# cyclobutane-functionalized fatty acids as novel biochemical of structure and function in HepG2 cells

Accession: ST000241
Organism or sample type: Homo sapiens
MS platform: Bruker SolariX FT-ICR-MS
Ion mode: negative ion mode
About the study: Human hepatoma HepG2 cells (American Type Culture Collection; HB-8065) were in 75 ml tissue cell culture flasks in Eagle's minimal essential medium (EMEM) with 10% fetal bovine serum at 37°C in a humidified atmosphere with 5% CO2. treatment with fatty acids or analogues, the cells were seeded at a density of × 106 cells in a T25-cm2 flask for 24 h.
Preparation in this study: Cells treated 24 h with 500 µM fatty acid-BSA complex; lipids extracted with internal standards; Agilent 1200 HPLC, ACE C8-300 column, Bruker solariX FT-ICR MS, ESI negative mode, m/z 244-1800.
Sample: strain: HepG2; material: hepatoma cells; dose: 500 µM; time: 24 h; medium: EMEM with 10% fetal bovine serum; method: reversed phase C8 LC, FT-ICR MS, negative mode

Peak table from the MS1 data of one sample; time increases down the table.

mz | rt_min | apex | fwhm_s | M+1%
671.068 | 0.52 | 9.5e4 | 9 | -
671.069 | 1.12 | 8.4e4 | 16 | -
827.083 | 1.39 | 9.0e4 | 13 | -
827.083 | 1.79 | 1.0e5 | 11 | -
827.083 | 2.62 | 1.2e5 | 11 | -
827.084 | 2.81 | 1.1e5 | 11 | -
671.068 | 2.83 | 1.0e5 | 29 | -
649.126 | 2.87 | 7.9e4 | 9 | -
649.660 | 3.45 | 7.0e4 | 6 | -
650.157 | 3.51 | 7.5e4 | 4 | -
827.083 | 3.89 | 6.1e4 | 8 | -
649.749 | 3.92 | 7.9e4 | 12 | -
1641.252 | 4.18 | 8.9e4 | 6 | -
827.084 | 4.50 | 1.1e5 | 8 | -
827.083 | 5.14 | 9.2e4 | 9 | -
671.068 | 5.87 | 9.0e4 | 10 | -
671.068 | 6.24 | 1.2e5 | 15 | -
827.082 | 6.74 | 1.0e5 | 20 | -
671.068 | 6.98 | 7.8e4 | 8 | -
671.068 | 7.31 | 9.6e4 | 13 | -
827.083 | 7.34 | 9.5e4 | 13 | -
649.974 | 7.41 | 7.3e4 | 7 | -
827.083 | 7.62 | 9.2e4 | 14 | -
827.085 | 7.88 | 9.3e4 | 12 | -
671.068 | 8.01 | 8.9e4 | 9 | -
671.068 | 8.47 | 1.3e5 | 20 | -
827.084 | 8.55 | 1.1e5 | 16 | -
827.083 | 9.14 | 1.3e5 | 24 | -
671.068 | 9.28 | 1.1e5 | 5 | -
827.082 | 9.73 | 1.1e5 | 15 | -
671.068 | 9.82 | 1.0e5 | 6 | -
827.083 | 10.56 | 8.4e4 | 11 | -
459.196 | 10.89 | 8.6e4 | 17 | -
450.147 | 10.94 | 9.5e4 | 17 | -
671.068 | 10.98 | 1.2e5 | 10 | -
827.083 | 11.15 | 9.1e4 | 26 | -
459.196 | 11.67 | 1.4e5 | 26 | -
671.068 | 11.76 | 8.4e4 | 5 | -
827.083 | 11.88 | 9.5e4 | 6 | -
671.068 | 12.25 | 1.1e5 | 54 | -
981.099 | 12.30 | 8.6e4 | 4 | -
827.084 | 12.40 | 1.1e5 | 27 | -
827.084 | 12.70 | 9.6e4 | 30 | -
671.068 | 13.04 | 1.1e5 | 6 | -
806.571 | 13.09 | 8.4e4 | 5 | -
827.084 | 13.19 | 9.8e4 | 22 | -
827.084 | 13.57 | 1.1e5 | 10 | -
671.068 | 13.57 | 1.1e5 | 14 | -
806.572 | 13.83 | 1.2e5 | 17 | -
671.068 | 13.94 | 9.2e4 | 9 | -
749.564 | 13.98 | 1.1e5 | 11 | -
827.083 | 14.00 | 9.0e4 | 7 | -
265.146 | 14.19 | 1.1e5 | 18 | -
827.083 | 14.21 | 1.3e5 | 4 | -
807.575 | 14.34 | 9.3e4 | 14 | -
650.219 | 14.48 | 7.0e4 | 6 | -
749.564 | 14.58 | 1.2e5 | 36 | -
671.068 | 14.70 | 9.5e4 | 15 | -
828.555 | 14.79 | 1.1e5 | 39 | -
749.564 | 14.87 | 1.3e5 | 29 | -
831.573 | 14.88 | 1.0e5 | 12 | -
802.540 | 14.97 | 8.9e4 | 7 | -
671.068 | 15.00 | 1.3e5 | 17 | -
279.162 | 15.06 | 1.0e5 | 14 | -
981.100 | 15.06 | 8.2e4 | 6 | -
807.575 | 15.08 | 1.1e5 | 11 | -
776.526 | 15.17 | 1.1e5 | 20 | -
802.541 | 15.21 | 1.0e5 | 7 | -
311.166 | 15.36 | 9.4e4 | 13 | -
802.539 | 15.56 | 1.2e5 | 9 | -
671.068 | 15.59 | 1.2e5 | 19 | -
671.068 | 15.96 | 9.4e4 | 18 | -
450.257 | 16.20 | 1.2e5 | 16 | -
827.084 | 16.24 | 1.3e5 | 36 | -
803.609 | 16.30 | 1.1e5 | 4 | -
857.652 | 16.38 | 1.3e5 | 17 | -
832.588 | 16.39 | 1.3e5 | 26 | -
808.578 | 16.41 | 1.3e5 | 8 | -
300.203 | 16.42 | 1.1e5 | 13 | -
803.543 | 16.44 | 1.3e5 | 15 | -
599.400 | 16.44 | 1.1e5 | 7 | -
808.577 | 16.57 | 1.1e5 | 6 | -
300.203 | 16.59 | 9.1e4 | 7 | -
856.585 | 16.59 | 8.7e4 | 5 | -
750.566 | 16.68 | 8.5e4 | 17 | -
329.188 | 16.74 | 1.1e5 | 8 | -
832.589 | 16.74 | 9.3e4 | 5 | -
827.083 | 16.80 | 1.1e5 | 11 | -
803.545 | 16.83 | 7.3e4 | 9 | -
827.083 | 16.97 | 1.0e5 | 52 | -
803.608 | 17.00 | 8.6e4 | 7 | -
649.880 | 17.00 | 6.0e4 | 7 | -
808.576 | 17.12 | 7.4e4 | 5 | -
339.197 | 17.21 | 1.3e5 | 8 | -
803.544 | 17.30 | 1.1e5 | 12 | -
857.652 | 17.35 | 8.4e4 | 5 | -
750.568 | 17.38 | 1.1e5 | 42 | -
803.543 | 17.51 | 1.1e5 | 10 | -
808.578 | 17.51 | 9.7e4 | 15 | -
538.306 | 17.54 | 8.5e4 | 13 | -
808.579 | 17.72 | 7.5e4 | 7 | -
803.545 | 17.74 | 7.9e4 | 7 | -
750.568 | 17.75 | 1.2e5 | 18 | -
339.230 | 17.99 | 1.1e5 | 7 | -
327.230 | 18.39 | 8.6e4 | 9 | -
671.068 | 18.39 | 8.0e4 | 11 | -
827.083 | 18.57 | 9.9e4 | 13 | -
803.544 | 18.68 | 1.1e5 | 14 | -
791.544 | 18.72 | 9.4e4 | 8 | -
433.254 | 18.78 | 7.1e4 | 7 | -
827.082 | 18.87 | 1.1e5 | 7 | -
671.068 | 18.87 | 1.0e5 | 25 | -
268.875 | 18.99 | 6.7e4 | 12 | -
367.261 | 19.04 | 6.1e4 | 6 | -
791.544 | 19.07 | 8.6e4 | 18 | -
855.571 | 19.08 | 1.0e5 | 6 | -
777.529 | 19.15 | 7.6e4 | 10 | -
833.589 | 19.17 | 1.3e5 | 16 | -
831.639 | 19.29 | 1.1e5 | 7 | -
816.556 | 19.36 | 1.3e5 | 28 | -
833.590 | 19.51 | 1.3e5 | 30 | -
397.270 | 19.57 | 8.9e4 | 5 | -
806.591 | 19.57 | 8.8e4 | 24 | -
857.652 | 19.60 | 1.3e5 | 43 | -
747.548 | 19.62 | 1.2e5 | 13 | -
816.555 | 19.69 | 1.2e5 | 16 | -
567.340 | 19.69 | 9.7e4 | 8 | -
826.539 | 19.71 | 1.1e5 | 9 | -
831.639 | 19.72 | 8.8e4 | 21 | -
827.084 | 19.74 | 9.2e4 | 16 | -
671.068 | 19.81 | 1.3e5 | 32 | -
791.544 | 19.89 | 1.3e5 | 107 | -
817.560 | 19.92 | 1.0e5 | 7 | -
806.592 | 19.99 | 1.2e5 | 14 | -
465.298 | 20.19 | 1.3e5 | 11 | -
268.875 | 20.22 | 7.2e4 | 60 | -
671.068 | 20.25 | 1.1e5 | 8 | -
827.083 | 20.34 | 1.2e5 | 58 | -
749.564 | 20.41 | 9.8e4 | 10 | -
803.610 | 20.44 | 9.2e4 | 8 | -
403.302 | 20.46 | 1.4e5 | 10 | -
833.589 | 20.46 | 1.4e5 | 48 | -
276.203 | 20.57 | 5.7e4 | 15 | -
802.560 | 20.59 | 9.4e4 | 21 | -
804.541 | 20.65 | 1.2e5 | 21 | -
828.533 | 20.69 | 6.9e4 | 7 | -
806.552 | 20.71 | 1.2e5 | 11 | -
856.584 | 20.72 | 1.1e5 | 16 | -
749.564 | 20.77 | 8.9e4 | 8 | -
776.526 | 20.78 | 1.2e5 | 23 | -
828.534 | 20.83 | 7.9e4 | 8 | -
802.519 | 20.86 | 9.0e4 | 11 | -
806.591 | 20.89 | 8.8e4 | 6 | -
833.590 | 21.05 | 1.2e5 | 8 | -
341.222 | 21.05 | 7.8e4 | 8 | -
276.204 | 21.13 | 7.1e4 | 6 | -
806.591 | 21.19 | 9.0e4 | 6 | -
591.526 | 21.23 | 7.6e4 | 4 | -
827.083 | 21.25 | 1.2e5 | 25 | -
268.875 | 21.29 | 7.4e4 | 25 | -
567.526 | 21.32 | 1.1e5 | 10 | -
267.531 | 21.37 | 9.9e4 | 54 | -
802.520 | 21.43 | 1.1e5 | 22 | -
857.651 | 21.44 | 8.5e4 | 9 | -
776.582 | 21.49 | 1.2e5 | 23 | -
806.592 | 21.49 | 9.6e4 | 17 | -
276.203 | 21.50 | 7.8e4 | 23 | -
720.522 | 21.52 | 8.2e4 | 12 | -
828.534 | 21.53 | 1.1e5 | 22 | -
833.590 | 21.58 | 1.1e5 | 11 | -
778.542 | 21.62 | 9.4e4 | 8 | -
825.527 | 21.62 | 8.6e4 | 6 | -
802.560 | 21.65 | 1.2e5 | 11 | -
804.576 | 21.65 | 8.8e4 | 12 | -
857.652 | 21.65 | 8.1e4 | 9 | -
798.509 | 21.73 | 1.1e5 | 9 | -
808.577 | 21.80 | 1.1e5 | 5 | -
595.530 | 21.97 | 1.0e5 | 6 | -
297.789 | 22.01 | 1.1e5 | 9 | -
981.098 | 22.01 | 1.0e5 | 13 | -
148.642 | 22.03 | 1.2e5 | 11 | -
297.286 | 22.03 | 6.3e4 | 9 | -
830.550 | 22.20 | 1.2e5 | 31 | -
568.352 | 22.29 | 6.2e4 | 12 | -
831.636 | 22.34 | 7.5e4 | 9 | -
268.537 | 22.44 | 8.1e4 | 34 | -
806.592 | 22.46 | 9.4e4 | 15 | -
276.875 | 22.52 | 6.8e4 | 23 | -
981.100 | 22.53 | 1.1e5 | 6 | -
827.083 | 22.58 | 1.3e5 | 57 | -
268.203 | 22.59 | 1.3e5 | 40 | -
779.545 | 22.61 | 1.3e5 | 31 | -
268.875 | 22.61 | 6.7e4 | 6 | -
880.582 | 22.64 | 1.2e5 | 9 | -
776.582 | 22.65 | 1.4e5 | 38 | -
746.536 | 22.67 | 1.2e5 | 8 | -
856.585 | 22.67 | 1.2e5 | 42 | -
774.511 | 22.70 | 1.1e5 | 24 | -
830.549 | 22.77 | 9.8e4 | 6 | -
671.068 | 23.15 | 1.1e5 | 43 | -
803.544 | 23.24 | 7.2e4 | 10 | -
772.494 | 23.28 | 1.0e5 | 5 | -
746.481 | 23.28 | 7.6e4 | 6 | -
880.583 | 23.30 | 1.3e5 | 11 | -
857.588 | 23.31 | 8.8e4 | 13 | -
830.549 | 23.34 | 1.1e5 | 8 | -
268.537 | 23.39 | 6.4e4 | 17 | -
827.083 | 23.40 | 1.2e5 | 14 | -
808.578 | 23.49 | 1.2e5 | 22 | -
907.507 | 23.51 | 1.3e5 | 9 | -
803.543 | 23.51 | 1.2e5 | 10 | -
801.528 | 23.52 | 1.0e5 | 6 | -
881.586 | 23.52 | 8.7e4 | 9 | -
795.499 | 23.58 | 1.3e5 | 11 | -
650.538 | 23.60 | 7.3e4 | 6 | -
285.852 | 23.73 | 8.3e4 | 10 | -
859.668 | 23.77 | 1.0e5 | 15 | -
826.538 | 23.79 | 9.8e4 | 5 | -
805.540 | 23.80 | 1.1e5 | 21 | -
876.551 | 23.82 | 1.1e5 | 7 | -
294.524 | 23.85 | 1.1e5 | 8 | -
276.875 | 23.85 | 5.8e4 | 10 | -
845.496 | 23.95 | 1.0e5 | 7 | -
776.527 | 23.97 | 8.2e4 | 8 | -
721.534 | 23.98 | 1.2e5 | 44 | -
734.537 | 23.98 | 9.0e4 | 15 | -
857.587 | 24.03 | 1.3e5 | 12 | -
871.510 | 24.09 | 1.2e5 | 13 | -
803.544 | 24.09 | 9.6e4 | 30 | -
859.668 | 24.10 | 1.3e5 | 6 | -
943.483 | 24.25 | 1.4e5 | 11 | -
786.488 | 24.25 | 7.4e4 | 11 | -
884.513 | 24.27 | 1.4e5 | 10 | -
1084.627 | 24.28 | 1.3e5 | 6 | -
859.669 | 24.30 | 9.8e4 | 9 | -
876.581 | 24.31 | 1.4e5 | 6 | -
981.100 | 24.34 | 8.9e4 | 6 | -
734.537 | 24.36 | 9.9e4 | 16 | -
580.485 | 24.40 | 1.1e5 | 12 | -
977.508 | 24.40 | 1.1e5 | 12 | -
454.787 | 24.40 | 1.1e5 | 8 | -
736.460 | 24.42 | 1.1e5 | 8 | -
860.537 | 24.42 | 1.0e5 | 10 | -
687.464 | 24.42 | 8.5e4 | 4 | -
884.604 | 24.45 | 1.2e5 | 12 | -
245.506 | 24.45 | 7.7e4 | 12 | -
880.583 | 24.48 | 1.2e5 | 25 | -
804.576 | 24.49 | 9.6e4 | 4 | -
442.768 | 24.52 | 8.4e4 | 4 | -
829.560 | 24.58 | 9.3e4 | 10 | -
897.526 | 24.60 | 1.3e5 | 4 | -
734.537 | 24.60 | 1.1e5 | 7 | -
804.537 | 24.64 | 1.1e5 | 19 | -
861.505 | 24.66 | 1.3e5 | 22 | -
884.605 | 24.69 | 1.4e5 | 4 | -
696.284 | 24.70 | 1.2e5 | 10 | -
924.601 | 24.72 | 1.1e5 | 5 | -
724.476 | 24.72 | 1.1e5 | 5 | -
779.545 | 24.75 | 1.0e5 | 31 | -
835.489 | 24.82 | 1.1e5 | 9 | -
734.536 | 24.82 | 7.7e4 | 10 | -
806.557 | 24.84 | 1.3e5 | 20 | -
249.182 | 24.84 | 8.4e4 | 6 | -
899.540 | 24.85 | 1.2e5 | 12 | -
837.516 | 24.88 | 1.3e5 | 13 | -
937.554 | 24.88 | 1.0e5 | 10 | -
938.556 | 24.88 | 9.9e4 | 6 | -
287.196 | 24.88 | 7.2e4 | 9 | -
908.605 | 24.90 | 1.3e5 | 5 | -
1038.606 | 24.90 | 1.1e5 | 13 | -
859.669 | 24.91 | 1.1e5 | 12 | -
254.179 | 24.91 | 1.1e5 | 9 | -
262.852 | 24.96 | 1.4e5 | 13 | 53
762.517 | 24.96 | 7.6e4 | 7 | -
645.438 | 24.97 | 6.9e4 | 12 | -
1677.016 | 25.02 | 1.4e5 | 7 | -
798.509 | 25.02 | 1.0e5 | 7 | -
828.558 | 25.02 | 9.9e4 | 9 | -
700.478 | 25.06 | 1.0e5 | 7 | -
806.558 | 25.09 | 1.2e5 | 6 | -
981.097 | 25.09 | 7.8e4 | 9 | -
177.523 | 25.11 | 7.8e4 | 6 | -
779.546 | 25.12 | 1.2e5 | 10 | -
443.776 | 25.12 | 1.1e5 | 7 | -
287.195 | 25.13 | 5.9e4 | 8 | -
194.176 | 25.15 | 9.6e4 | 12 | -
536.497 | 25.15 | 8.2e4 | 5 | -
848.522 | 25.16 | 1.1e5 | 9 | -
882.623 | 25.16 | 9.7e4 | 9 | -
270.187 | 25.19 | 1.3e5 | 17 | 68
608.514 | 25.21 | 9.9e4 | 8 | -
838.529 | 25.25 | 1.2e5 | 8 | -
776.528 | 25.25 | 8.8e4 | 16 | -
369.250 | 25.27 | 9.2e4 | 7 | -
727.495 | 25.27 | 8.7e4 | 5 | -
661.491 | 25.28 | 1.0e5 | 6 | -
777.594 | 25.30 | 1.2e5 | 15 | -
762.501 | 25.31 | 1.3e5 | 23 | -
788.571 | 25.31 | 1.0e5 | 5 | -
147.709 | 25.31 | 6.8e4 | 10 | -
687.507 | 25.33 | 7.8e4 | 6 | -
859.668 | 25.34 | 1.2e5 | 9 | -
1506.977 | 25.34 | 9.9e4 | 7 | -
382.257 | 25.36 | 1.1e5 | 8 | -
776.528 | 25.37 | 9.8e4 | 5 | -
152.913 | 25.37 | 8.9e4 | 8 | -
832.574 | 25.39 | 1.1e5 | 15 | -
1551.984 | 25.40 | 1.2e5 | 13 | -
934.619 | 25.40 | 1.1e5 | 5 | -
825.544 | 25.40 | 1.0e5 | 5 | -
253.514 | 25.42 | 7.6e4 | 17 | -
842.567 | 25.45 | 9.5e4 | 6 | -
688.457 | 25.46 | 8.6e4 | 9 | -
799.512 | 25.52 | 8.6e4 | 13 | -
278.860 | 25.52 | 7.1e4 | 11 | -
262.187 | 25.54 | 7.4e4 | 14 | -
714.459 | 25.55 | 1.4e5 | 9 | -
296.540 | 25.55 | 1.3e5 | 12 | 58
1403.947 | 25.55 | 1.2e5 | 7 | -
824.525 | 25.57 | 1.4e5 | 6 | -
786.491 | 25.58 | 1.1e5 | 9 | -
859.667 | 25.58 | 8.5e4 | 5 | -
782.477 | 25.61 | 1.4e5 | 10 | -
357.262 | 25.61 | 1.3e5 | 15 | 48
687.483 | 25.61 | 1.2e5 | 14 | -
1502.977 | 25.61 | 1.2e5 | 9 | -
862.537 | 25.61 | 1.1e5 | 17 | -
832.574 | 25.61 | 1.1e5 | 12 | -
1497.003 | 25.63 | 1.0e5 | 9 | -
357.250 | 25.64 | 7.1e4 | 8 | -
715.521 | 25.66 | 1.2e5 | 6 | -
740.467 | 25.69 | 1.3e5 | 13 | -
456.784 | 25.69 | 8.8e4 | 9 | -
370.257 | 25.70 | 7.8e4 | 7 | -
1553.999 | 25.72 | 1.2e5 | 14 | -
859.668 | 25.72 | 1.1e5 | 25 | -
182.727 | 25.72 | 6.5e4 | 5 | -
777.593 | 25.73 | 1.3e5 | 42 | -
1728.032 | 25.73 | 1.2e5 | 6 | -
270.859 | 25.75 | 1.3e5 | 36 | -
275.531 | 25.78 | 8.4e4 | 30 | -
148.112 | 25.78 | 6.8e4 | 4 | -
296.540 | 25.81 | 7.8e4 | 9 | -
271.194 | 25.81 | 7.1e4 | 9 | -
748.535 | 25.84 | 1.1e5 | 9 | -
662.495 | 25.84 | 8.1e4 | 11 | -
779.524 | 25.87 | 9.9e4 | 16 | -
762.384 | 25.88 | 1.2e5 | 5 | -
647.453 | 25.88 | 9.6e4 | 24 | -
981.100 | 25.91 | 1.1e5 | 6 | -
249.532 | 25.91 | 9.0e4 | 58 | -
865.557 | 25.94 | 1.1e5 | 10 | -
793.528 | 25.94 | 1.1e5 | 9 | -
636.545 | 25.97 | 1.3e5 | 12 | -
1030.671 | 25.97 | 1.2e5 | 5 | -
671.068 | 25.99 | 1.1e5 | 16 | -
748.534 | 26.00 | 1.3e5 | 13 | -
747.523 | 26.00 | 1.1e5 | 49 | -
747.577 | 26.00 | 1.0e5 | 7 | -
878.565 | 26.00 | 9.6e4 | 6 | -
815.534 | 26.00 | 9.0e4 | 9 | -
613.493 | 26.02 | 1.3e5 | 16 | -
762.512 | 26.02 | 1.2e5 | 14 | -
832.577 | 26.02 | 1.2e5 | 5 | -
774.529 | 26.02 | 9.7e4 | 18 | -
840.545 | 26.02 | 8.3e4 | 7 | -
648.456 | 26.02 | 7.0e4 | 6 | -
842.613 | 26.03 | 8.7e4 | 7 | -
813.508 | 26.05 | 9.2e4 | 13 | -
860.674 | 26.06 | 8.2e4 | 8 | -
1519.997 | 26.08 | 1.3e5 | 11 | 119
1443.025 | 26.08 | 1.0e5 | 8 | -
370.258 | 26.08 | 6.4e4 | 11 | -
271.194 | 26.08 | 6.1e4 | 6 | -
610.550 | 26.09 | 1.3e5 | 13 | -
740.468 | 26.11 | 1.1e5 | 15 | -
395.279 | 26.12 | 1.4e5 | 20 | -
1581.005 | 26.12 | 1.1e5 | 8 | -
1605.015 | 26.14 | 9.4e4 | 12 | -
980.659 | 26.17 | 1.4e5 | 4 | -
373.791 | 26.18 | 5.8e4 | 8 | -
725.497 | 26.21 | 1.3e5 | 21 | -
800.605 | 26.21 | 1.2e5 | 5 | -
650.502 | 26.21 | 8.0e4 | 4 | -
855.572 | 26.23 | 1.3e5 | 13 | -
1552.055 | 26.23 | 9.9e4 | 5 | -
723.482 | 26.23 | 9.6e4 | 16 | -
1050.696 | 26.26 | 1.2e5 | 6 | -
760.495 | 26.29 | 9.7e4 | 7 | -
153.516 | 26.29 | 6.7e4 | 6 | -
774.529 | 26.30 | 1.4e5 | 9 | -
673.469 | 26.32 | 1.0e5 | 8 | -
1500.023 | 26.32 | 1.0e5 | 5 | -
1554.999 | 26.33 | 1.2e5 | 10 | 129
747.578 | 26.33 | 1.0e5 | 8 | -
264.195 | 26.33 | 6.8e4 | 6 | -
511.401 | 26.35 | 1.2e5 | 13 | 91
832.575 | 26.38 | 1.4e5 | 7 | -
238.178 | 26.38 | 9.4e4 | 14 | -
1414.034 | 26.42 | 1.4e5 | 11 | -
